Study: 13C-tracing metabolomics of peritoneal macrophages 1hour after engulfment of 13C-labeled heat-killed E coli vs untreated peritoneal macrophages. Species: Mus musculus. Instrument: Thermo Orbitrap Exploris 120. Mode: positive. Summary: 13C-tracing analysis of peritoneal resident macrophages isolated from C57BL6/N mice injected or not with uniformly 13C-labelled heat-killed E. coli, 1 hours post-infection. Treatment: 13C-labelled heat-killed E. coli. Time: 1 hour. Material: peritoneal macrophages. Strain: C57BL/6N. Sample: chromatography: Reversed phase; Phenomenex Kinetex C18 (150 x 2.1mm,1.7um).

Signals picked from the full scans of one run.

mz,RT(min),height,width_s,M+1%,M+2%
329.230,2.20,1.0e5,2,-,-
368.301,2.20,8.9e4,1,-,-
778.538,2.20,8.0e4,9,-,-
165.139,2.20,7.8e4,1,-,-
371.316,2.20,7.0e4,25,-,-
341.268,2.20,7.0e4,3,-,-
404.337,2.20,6.1e4,1,-,-
113.071,2.20,8.0e5,1,-,-
279.232,2.20,1.2e5,18,-,-
129.128,2.20,1.0e5,1,-,-
706.487,2.20,9.2e4,3,-,-
857.587,2.20,7.7e4,17,-,-
322.272,2.20,7.4e4,1,-,-
741.560,2.20,7.1e4,5,-,-
197.190,2.20,6.3e4,6,-,-
360.363,2.20,9.0e5,2,29,-
703.510,2.20,1.3e5,3,-,-
381.330,2.20,8.5e4,15,-,-
209.154,2.21,4.9e5,2,19,-
317.269,2.21,3.7e5,1,21,-
263.237,2.21,2.9e5,1,-,-
339.251,2.21,2.3e5,3,-,-
361.233,2.21,2.2e5,2,-,-
412.215,2.21,1.4e5,1,-,-
193.122,2.21,1.2e6,2,13,-
750.544,2.21,9.9e5,24,46,-
149.060,2.21,8.3e5,1,-,-
752.560,2.21,4.2e5,29,-,-
524.275,2.21,3.5e5,2,32,-
231.232,2.21,3.0e5,1,-,-
199.169,2.21,2.2e5,2,-,-
227.124,2.21,1.5e5,1,-,-
208.097,2.21,1.0e5,1,-,-
393.321,2.21,8.0e4,2,-,-
763.532,2.21,7.3e4,14,-,-
454.389,2.22,4.7e5,2,30,-
469.371,2.22,3.2e5,2,-,-
201.185,2.22,2.6e5,2,-,-
467.364,2.22,2.1e5,2,-,-
738.544,2.22,1.4e5,26,62,-
792.553,2.22,1.2e5,26,77,-
385.346,2.22,1.1e5,12,-,-
213.221,2.22,1.0e5,2,-,-
399.764,2.22,9.3e4,12,-,-
556.289,2.22,9.3e4,2,-,-
244.227,2.22,9.0e4,1,-,-
769.054,2.22,7.2e4,19,-,-
126.103,2.22,1.1e6,2,-,-
101.071,2.22,1.1e6,2,-,-
113.071,2.22,9.4e5,1,-,-
97.076,2.22,7.2e5,2,-,-
112.087,2.22,6.7e5,2,-,-
99.056,2.22,6.5e5,1,-,-
101.035,2.22,6.3e5,4,-,-
122.071,2.22,4.8e5,2,-,-
155.129,2.22,2.5e5,5,-,-
279.159,2.22,2.0e5,2,-,-
149.023,2.22,1.7e5,1,-,-
152.118,2.22,1.6e5,1,-,-
182.009,2.22,1.6e5,2,-,-
771.575,2.22,1.4e5,34,-,-
169.145,2.22,1.2e5,4,-,-
729.563,2.22,1.0e5,16,-,-
406.748,2.22,9.9e4,4,-,-
291.193,2.22,8.6e4,6,-,-
473.345,2.22,6.9e4,3,-,-
798.631,2.22,6.8e4,12,-,-
481.312,2.22,6.7e4,4,-,-
537.395,2.23,2.2e5,9,-,-
559.517,2.23,1.5e5,9,-,-
429.319,2.23,1.1e5,3,-,-
369.336,2.23,8.3e4,6,-,-
393.298,2.23,7.6e4,12,-,-
722.512,2.23,6.4e4,4,-,-
420.764,2.23,6.2e4,8,-,-
131.974,2.23,6.2e4,8,-,-
797.589,2.23,1.2e5,19,-,-
186.185,2.23,8.8e4,3,-,-
305.209,2.23,6.7e4,4,-,-
553.390,2.24,2.2e5,9,39,-
205.159,2.24,1.7e5,2,-,-
424.363,2.24,7.7e4,3,-,-
741.560,2.24,6.2e4,8,-,-
89.008,2.24,6.1e4,2,-,-
804.552,2.24,6.3e5,12,-,-
830.568,2.24,3.8e5,19,61,-
683.973,2.24,1.7e5,4,86,-
858.599,2.24,9.0e4,16,78,-
393.740,2.24,8.1e4,8,-,-
538.399,2.24,7.9e4,7,-,-
301.274,2.24,6.6e4,2,-,-
136.062,2.24,5.8e4,2,-,-
251.128,2.25,1.3e6,2,13,-
124.087,2.25,7.2e5,1,-,-
101.035,2.25,4.1e5,3,-,-
400.379,2.25,2.9e5,2,-,-
170.096,2.25,2.4e5,94,-,-
233.117,2.25,1.7e5,2,-,-
164.083,2.25,1.5e5,1,-,-
681.495,2.25,1.4e5,4,102,-
84.064,2.25,1.1e5,4,-,-
856.584,2.25,9.9e4,25,-,-
435.212,2.25,8.0e4,1,-,-
90.009,2.25,7.0e4,8,-,-
743.542,2.25,5.9e4,9,-,-
686.952,2.25,5.8e4,2,-,-
554.288,2.25,1.2e5,2,-,-
198.185,2.25,1.2e5,1,-,-
99.014,2.25,1.2e5,4,-,-
315.196,2.25,6.6e4,1,-,-
777.563,2.25,6.0e4,3,-,-
110.522,2.25,3.9e5,9,-,-
113.096,2.25,2.8e5,1,-,-
115.076,2.25,1.8e5,2,-,-
111.117,2.25,1.5e5,2,-,-
478.293,2.25,1.3e5,2,-,-
129.091,2.25,1.3e5,1,-,-
321.204,2.25,1.1e5,3,-,-
73.065,2.25,1.0e5,1,-,-
118.528,2.25,1.0e5,8,-,-
434.305,2.25,8.5e4,14,-,-
167.093,2.25,7.4e4,4,-,-
176.093,2.25,6.8e4,2,-,-
202.109,2.25,5.9e4,2,-,-
774.638,2.26,1.1e5,11,-,-
327.289,2.26,8.5e4,1,-,-
327.214,2.26,7.6e4,2,-,-
178.069,2.26,6.0e4,1,-,-
181.988,2.26,5.8e4,6,-,-
312.363,2.26,6.5e5,2,20,-
333.146,2.26,4.4e5,1,22,-
407.183,2.26,3.3e5,1,-,-
611.185,2.26,2.0e5,8,-,-
794.570,2.26,1.8e5,22,-,-
369.367,2.26,7.1e4,4,-,-
529.312,2.26,6.7e4,2,-,-
519.351,2.26,6.5e4,2,-,-
195.993,2.26,6.4e4,11,-,-
136.022,2.26,6.4e4,38,-,-
311.164,2.27,4.6e5,2,23,-
197.154,2.27,3.2e5,2,-,-
165.113,2.27,2.7e5,2,-,-
272.222,2.27,1.2e5,1,-,-
190.109,2.27,1.0e5,2,-,-
514.395,2.27,1.0e5,2,-,-
773.529,2.27,9.3e4,15,-,-
181.145,2.27,8.5e4,2,-,-
319.224,2.27,2.5e5,8,18,-
470.369,2.27,2.1e5,2,-,-
664.438,2.27,1.1e5,3,67,-
475.324,2.27,1.1e5,3,-,-
199.180,2.27,6.9e4,55,-,-
418.748,2.27,6.6e4,5,-,-
209.154,2.28,8.2e5,2,14,-
661.960,2.28,3.0e5,3,60,-
659.482,2.28,2.8e5,2,68,-
426.343,2.28,2.2e5,2,-,-
238.217,2.28,1.6e5,2,-,-
271.227,2.28,1.4e5,3,-,-
612.181,2.28,1.2e5,9,43,-
510.356,2.28,8.0e4,6,-,-
414.228,2.28,6.7e4,2,-,-
141.983,2.28,6.4e4,58,-,-
87.092,2.28,1.3e6,1,-,-
99.056,2.28,1.3e6,1,-,-
110.071,2.28,1.2e6,3,-,-
128.118,2.28,1.0e6,1,-,-
126.103,2.28,9.7e5,3,-,-
101.071,2.28,9.2e5,2,-,-
97.076,2.28,9.0e5,1,-,-
111.092,2.28,8.3e5,2,-,-
153.114,2.28,5.8e5,5,-,-
112.087,2.28,5.6e5,3,-,-
387.272,2.28,4.0e5,2,24,-
610.184,2.28,3.7e5,16,-,-
99.092,2.28,2.9e5,4,-,-
136.087,2.28,2.8e5,1,-,-
382.316,2.28,2.0e5,2,-,-
431.298,2.28,2.0e5,2,-,-
149.082,2.28,1.7e5,4,-,-
109.076,2.28,1.6e5,3,-,-
131.082,2.28,1.3e5,3,-,-
70.065,2.28,1.1e5,4,-,-
117.066,2.28,9.7e4,3,-,-
660.485,2.28,9.1e4,3,-,-
137.082,2.28,8.1e4,2,-,-
243.136,2.29,8.8e5,1,15,-
338.290,2.29,2.0e5,2,-,-
395.363,2.29,1.7e5,1,-,-
207.138,2.29,1.6e5,1,-,-
321.264,2.29,1.3e5,2,-,-
444.405,2.29,1.2e5,2,-,-
393.221,2.29,1.1e5,1,-,-
705.527,2.29,6.0e4,6,-,-
305.209,2.29,5.8e4,2,-,-
343.787,2.29,4.8e5,49,-,-
343.245,2.29,4.3e5,2,18,-
299.219,2.29,4.0e5,1,-,-
277.237,2.29,1.2e5,1,-,-
205.017,2.29,1.1e5,29,-,-
294.264,2.29,8.1e4,1,-,-
284.162,2.29,7.6e4,1,-,-
662.963,2.29,7.5e4,4,-,-
289.154,2.29,4.7e5,2,-,-
312.230,2.29,1.1e5,1,-,-
211.109,2.29,6.9e4,1,-,-
530.288,2.30,4.3e5,2,34,-
241.177,2.30,2.5e5,1,-,-
200.201,2.30,1.9e5,2,-,-
111.522,2.30,1.9e5,12,-,-
642.424,2.30,1.6e5,3,58,-
447.347,2.30,1.2e5,20,-,-
219.195,2.30,1.1e5,1,-,-
343.224,2.30,9.3e4,1,-,-
101.071,2.30,1.1e6,1,-,-
111.092,2.30,7.7e5,1,-,-
639.946,2.30,4.2e5,3,71,-
552.270,2.30,9.4e4,2,-,-
357.803,2.30,8.4e4,21,-,-
752.518,2.30,6.9e4,1,-,-
637.469,2.31,3.9e5,3,68,-
249.185,2.31,2.3e5,2,-,-
204.138,2.31,2.2e5,1,-,-
702.214,2.31,2.1e5,3,55,44
99.014,2.31,9.7e4,8,-,-
219.174,2.31,8.4e4,1,-,-
753.589,2.31,6.0e4,6,-,-
708.490,2.31,1.1e5,1,-,-
288.199,2.32,5.6e5,2,19,-
352.291,2.32,3.2e5,44,-,-
162.104,2.32,2.5e5,2,-,-
322.272,2.32,1.8e5,5,-,-
300.290,2.32,1.7e5,2,-,-
707.170,2.32,1.5e5,3,57,44
669.419,2.32,1.3e5,1,-,-
366.307,2.32,9.2e4,8,-,-
713.445,2.32,7.6e4,1,-,-
782.061,2.32,6.7e4,16,-,-
335.219,2.32,7.6e5,2,15,14
664.464,2.32,1.9e5,1,35,-
772.526,2.32,1.6e5,21,-,-
344.289,2.32,1.5e5,5,-,-
795.574,2.32,1.5e5,31,-,-
330.264,2.32,1.4e5,3,-,-
408.257,2.32,7.8e4,7,-,-
394.840,2.32,6.2e4,18,-,-
365.136,2.33,9.2e5,2,22,-
209.154,2.33,4.9e5,2,-,-
620.437,2.33,2.6e5,1,32,-
625.393,2.33,1.4e5,1,-,-
163.075,2.33,1.3e5,2,-,-
401.341,2.33,4.2e5,3,26,-
581.366,2.33,2.1e5,2,-,-
289.237,2.33,1.7e5,1,-,-
609.340,2.33,1.5e5,1,-,-
145.122,2.33,7.9e4,1,-,-
97.076,2.34,8.2e5,2,-,-
311.219,2.34,6.7e5,2,16,-
617.933,2.34,5.6e5,3,68,-
111.092,2.34,5.5e5,1,-,-
615.455,2.34,4.0e5,3,87,-
576.411,2.34,2.9e5,2,39,-
620.411,2.34,2.3e5,3,55,-
334.295,2.34,1.4e5,2,-,-
445.256,2.34,1.1e5,2,-,-
619.438,2.34,6.2e4,1,-,-
444.309,2.34,6.5e5,1,-,-
537.340,2.34,2.4e5,1,-,-
228.232,2.34,1.1e5,4,-,-
125.090,2.34,6.8e4,2,-,-
221.154,2.34,1.0e6,2,14,-
383.204,2.34,5.2e5,1,18,-
532.385,2.34,3.1e5,1,25,-
488.358,2.34,2.6e5,1,-,-
361.222,2.34,1.1e5,2,-,-
282.279,2.35,4.7e5,5,18,-
493.314,2.35,3.4e5,1,-,-
444.332,2.35,2.0e5,1,-,-
621.416,2.35,1.1e5,2,-,-
406.338,2.35,8.1e4,15,-,-
400.338,2.35,7.3e4,11,-,-
113.071,2.35,1.2e6,1,-,-
101.071,2.35,8.6e5,1,-,-
405.261,2.35,4.0e5,2,29,-
88.076,2.35,3.6e5,89,-,-
449.287,2.35,3.4e5,2,26,-
163.098,2.35,3.3e5,4,-,-
74.060,2.35,2.9e5,1,-,-
151.098,2.35,2.8e5,2,-,-
123.079,2.35,2.5e5,3,-,-
572.437,2.35,2.4e5,1,30,-
770.568,2.35,2.0e5,52,-,-
400.306,2.35,1.6e5,1,-,-
577.392,2.35,1.3e5,1,-,-
138.066,2.35,1.0e5,9,-,-
184.073,2.35,9.3e4,42,-,-
796.077,2.35,8.1e4,22,-,-
556.304,2.35,7.8e4,2,-,-
108.068,2.35,7.2e4,3,-,-
167.093,2.35,6.0e4,3,-,-
349.271,2.35,6.0e4,1,-,-
343.286,2.36,1.2e6,49,-,-
361.235,2.36,2.4e5,2,-,-
356.280,2.36,1.3e5,1,-,-
353.299,2.36,1.2e5,18,-,-
528.411,2.36,2.9e5,2,34,-
598.398,2.36,2.5e5,3,-,-
533.366,2.36,2.1e5,1,-,-
593.442,2.37,4.6e5,3,65,-
233.190,2.37,3.0e5,1,-,-
595.920,2.37,6.5e5,3,61,-
484.385,2.37,5.4e5,2,24,-
489.340,2.37,3.7e5,2,29,-
258.243,2.37,1.0e5,3,-,-
367.167,2.37,1.0e5,1,-,-
112.520,2.37,8.9e4,2,-,-
685.902,2.37,6.0e4,1,-,-
445.314,2.38,7.4e5,1,25,-
440.358,2.38,5.9e5,2,25,-
149.023,2.38,5.6e5,2,-,-
763.603,2.38,1.4e5,28,-,-
599.401,2.38,7.3e4,2,-,-
396.332,2.38,8.0e5,2,22,-
598.900,2.38,2.1e5,3,-,-
388.394,2.38,1.8e5,2,29,-
205.086,2.38,1.3e5,2,-,-
424.363,2.38,1.1e5,2,-,-
379.305,2.38,9.8e4,1,-,-
291.229,2.38,9.5e4,1,-,-
444.291,2.38,6.1e4,3,-,-
785.085,2.38,6.0e4,3,-,-
352.306,2.38,6.5e5,2,16,-
335.279,2.38,3.4e5,2,-,-
380.337,2.38,1.7e5,2,-,-
456.405,2.38,1.1e5,2,-,-
408.348,2.38,8.9e4,13,-,-
269.248,2.38,7.9e4,4,-,-
177.164,2.38,7.0e4,1,-,-
820.585,2.38,6.8e4,26,-,-
361.190,2.38,6.1e4,1,-,-
124.087,2.39,1.1e6,1,-,-
99.056,2.39,1.1e6,1,-,-
113.071,2.39,8.8e5,1,-,-
101.071,2.39,8.3e5,1,-,-
111.092,2.39,6.8e5,2,-,-
308.280,2.39,3.8e5,2,16,-
336.311,2.39,1.6e5,2,-,-
125.071,2.39,7.7e4,8,-,-
339.208,2.39,7.2e4,1,-,-
809.651,2.39,7.1e4,40,-,-
107.061,2.39,6.7e4,5,-,-
291.253,2.39,3.7e5,2,21,-
269.209,2.39,1.5e5,2,-,-
482.813,2.39,6.3e4,1,-,-
343.148,2.40,2.8e5,1,-,-
321.167,2.40,2.7e5,1,-,-
576.385,2.40,2.5e5,3,62,-
393.330,2.40,5.9e4,37,-,-
573.907,2.40,7.1e5,3,65,-
571.429,2.40,4.8e5,3,69,-
456.367,2.40,2.6e5,1,-,-
454.361,2.40,2.1e5,1,28,-
478.349,2.40,1.3e5,1,-,-
452.354,2.40,1.2e5,1,-,-
450.347,2.40,7.2e4,1,-,-
476.343,2.41,7.0e4,1,-,-
460.800,2.41,6.7e4,1,-,-
124.087,2.41,1.1e6,2,6,-
110.071,2.41,1.1e6,2,-,-
111.092,2.41,9.1e5,1,-,-
101.071,2.41,8.6e5,2,-,-
99.056,2.41,8.2e5,2,-,-
153.113,2.41,7.9e5,2,-,-
97.076,2.41,7.8e5,2,-,-
113.071,2.41,7.4e5,2,-,-
151.098,2.41,4.4e5,2,-,-
155.129,2.41,3.5e5,2,-,-
167.129,2.41,3.3e5,2,-,-
165.113,2.41,2.8e5,2,-,-
113.108,2.41,2.5e5,3,-,-
161.082,2.41,2.1e5,1,-,-
169.145,2.41,1.9e5,2,-,-
194.140,2.41,1.8e5,2,-,-
235.169,2.41,1.6e5,2,-,-
152.118,2.41,1.5e5,2,-,-
179.129,2.41,1.5e5,3,-,-
180.124,2.41,1.5e5,4,-,-
181.145,2.41,1.4e5,3,-,-
125.107,2.41,1.2e5,2,-,-
196.156,2.41,1.1e5,3,-,-
150.103,2.41,1.1e5,2,-,-
190.109,2.41,1.1e5,7,-,-
154.134,2.41,1.0e5,2,-,-
175.098,2.41,9.5e4,3,-,-
176.093,2.41,7.6e4,4,-,-
167.093,2.41,7.2e4,3,-,-
126.103,2.42,1.1e6,2,-,-
112.087,2.42,6.0e5,2,-,-
375.120,2.42,4.0e5,1,-,-
131.082,2.42,2.1e5,2,-,-
